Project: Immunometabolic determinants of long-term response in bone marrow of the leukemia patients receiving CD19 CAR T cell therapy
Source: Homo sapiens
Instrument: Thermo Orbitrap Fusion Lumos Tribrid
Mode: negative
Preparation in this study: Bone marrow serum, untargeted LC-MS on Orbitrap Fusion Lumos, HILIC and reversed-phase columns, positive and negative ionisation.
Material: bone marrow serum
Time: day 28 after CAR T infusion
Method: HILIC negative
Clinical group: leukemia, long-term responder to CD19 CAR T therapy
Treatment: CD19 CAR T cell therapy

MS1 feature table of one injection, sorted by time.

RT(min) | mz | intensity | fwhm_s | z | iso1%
9.80 | 184.0103 | 1.6e5 | 11 | - | -
9.80 | 425.0409 | 1.4e5 | 9 | 1 | 39
9.80 | 187.0100 | 1.3e5 | 10 | 1 | 11
9.80 | 336.9937 | 1.2e5 | 7 | 1 | 35
9.80 | 445.0345 | 1.1e5 | 8 | 1 | 44
9.80 | 313.0269 | 9.1e4 | 8 | - | -
9.80 | 320.9720 | 8.9e4 | 10 | 1 | 25
9.80 | 319.9840 | 8.7e4 | 6 | 1 | 15
9.80 | 231.0362 | 8.2e4 | 14 | - | -
9.80 | 254.9975 | 7.2e4 | 9 | - | -
9.80 | 301.0269 | 6.7e4 | 6 | 1 | 32
9.81 | 283.0287 | 8.7e5 | 17 | 1 | 16
9.81 | 303.0226 | 5.3e5 | 10 | 1 | 32
9.81 | 318.9830 | 2.2e5 | 8 | - | -
9.81 | 159.0150 | 1.2e5 | 11 | 1 | 16
9.81 | 376.9873 | 1.0e5 | 9 | 1 | 24
9.81 | 397.0093 | 1.0e5 | 6 | 1 | 39
9.81 | 400.9861 | 9.5e4 | 10 | 1 | 39
9.82 | 73.0297 | 6.3e5 | 2 | - | -
9.82 | 329.0218 | 9.0e4 | 6 | 1 | 29
9.82 | 261.0287 | 8.5e4 | 13 | - | -
9.83 | 403.0408 | 7.8e4 | 6 | 1 | 33
9.84 | 374.9875 | 1.7e5 | 15 | - | -
9.84 | 285.0262 | 1.2e5 | 18 | - | -
9.86 | 236.9924 | 8.3e5 | 14 | 1 | 15
9.89 | 410.9544 | 1.5e5 | 19 | 1 | 35
9.89 | 238.9815 | 8.5e4 | 17 | - | -
9.91 | 119.0350 | 2.7e5 | 43 | - | -
9.92 | 350.9329 | 1.3e5 | 20 | - | -
9.98 | 365.0318 | 1.2e5 | 22 | - | -
10.01 | 234.9758 | 4.6e5 | 156 | - | -
10.01 | 236.9713 | 1.7e5 | 154 | - | -
10.01 | 260.9633 | 9.4e4 | 22 | - | -
10.07 | 208.9308 | 6.9e4 | 57 | - | -
10.07 | 432.9361 | 6.6e4 | 18 | - | -
10.12 | 210.9100 | 7.4e4 | 12 | - | -
10.13 | 314.9787 | 1.6e5 | 131 | 1 | 12
10.14 | 208.9210 | 1.2e5 | 55 | - | -
10.15 | 268.9421 | 4.5e5 | 133 | - | -
10.15 | 230.9802 | 1.8e5 | 118 | - | -
10.18 | 217.0088 | 1.3e5 | 16 | - | -
10.19 | 359.0149 | 2.9e5 | 13 | - | -
10.19 | 352.9282 | 8.7e4 | 23 | - | -
10.19 | 217.0151 | 8.4e4 | 14 | - | -
10.20 | 456.9958 | 2.0e5 | 15 | 1 | 14
10.20 | 220.9959 | 2.0e5 | 18 | 1 | 8
10.22 | 374.9923 | 9.2e5 | 12 | 1 | 10
10.22 | 390.9648 | 3.3e5 | 20 | 1 | 12
10.22 | 532.9812 | 7.4e4 | 7 | - | -
10.22 | 202.9874 | 7.3e4 | 20 | - | -
10.22 | 360.0169 | 7.0e4 | 10 | - | -
10.23 | 215.9601 | 1.0e5 | 65 | - | -
10.24 | 174.9925 | 1.2e5 | 23 | - | -
10.25 | 121.0295 | 2.4e5 | 7 | - | -
10.25 | 101.0244 | 2.3e5 | 9 | - | -
10.25 | 124.0404 | 1.2e5 | 108 | - | -
10.30 | 115.0400 | 1.6e5 | 3 | - | -
10.38 | 103.0400 | 3.0e5 | 5 | - | -
10.39 | 121.0295 | 2.4e5 | 7 | - | -
10.41 | 101.0244 | 2.3e5 | 8 | - | -
10.41 | 112.9890 | 1.4e5 | 41 | - | -
10.44 | 87.0087 | 1.8e5 | 3 | - | -
10.46 | 101.0244 | 2.1e5 | 3 | - | -
10.46 | 115.0400 | 1.8e5 | 4 | - | -
10.47 | 129.0557 | 2.1e5 | 7 | - | -
10.47 | 119.0349 | 2.0e5 | 7 | - | -
10.47 | 87.0088 | 1.9e5 | 9 | - | -
10.48 | 96.9696 | 2.4e5 | 10 | - | -
10.50 | 101.0244 | 2.4e5 | 5 | - | -
10.50 | 103.0400 | 3.0e5 | 7 | - | -
10.55 | 115.0400 | 1.8e5 | 5 | - | -
10.55 | 124.0404 | 1.2e5 | 13 | - | -
10.56 | 103.0402 | 2.9e5 | 5 | - | -
10.59 | 129.0557 | 2.1e5 | 3 | - | -
10.61 | 101.0244 | 2.3e5 | 10 | - | -
10.61 | 96.9696 | 2.2e5 | 4 | - | -
10.62 | 119.0349 | 2.1e5 | 17 | - | -
10.62 | 115.0400 | 1.9e5 | 25 | - | -
10.63 | 129.0557 | 2.2e5 | 9 | - | -
10.67 | 87.0087 | 1.8e5 | 9 | - | -
10.69 | 96.9696 | 2.1e5 | 34 | - | -
10.71 | 121.0295 | 2.5e5 | 21 | - | -
10.76 | 103.0403 | 2.7e5 | 3 | - | -
10.76 | 87.0087 | 1.8e5 | 6 | - | -
10.81 | 121.0294 | 2.5e5 | 5 | - | -
10.82 | 240.9696 | 8.5e4 | 110 | - | -
10.90 | 121.0295 | 2.6e5 | 10 | - | -
10.90 | 101.0244 | 2.4e5 | 16 | - | -
10.97 | 217.0088 | 9.9e4 | 42 | - | -
11.01 | 192.9586 | 6.4e4 | 97 | - | -
11.05 | 299.0062 | 6.4e5 | 106 | 1 | 10
11.05 | 374.9923 | 6.1e5 | 44 | 1 | 12
11.05 | 217.0151 | 6.7e4 | 47 | - | -
11.07 | 73.0297 | 6.1e5 | 2 | - | -
11.12 | 381.0093 | 2.1e5 | 113 | - | -
11.13 | 119.0349 | 2.1e5 | 43 | - | -
11.14 | 115.0400 | 2.0e5 | 14 | - | -
11.15 | 217.0125 | 9.9e4 | 46 | - | -
11.15 | 247.0136 | 9.3e4 | 96 | - | -
11.15 | 456.9958 | 1.8e5 | 49 | - | -
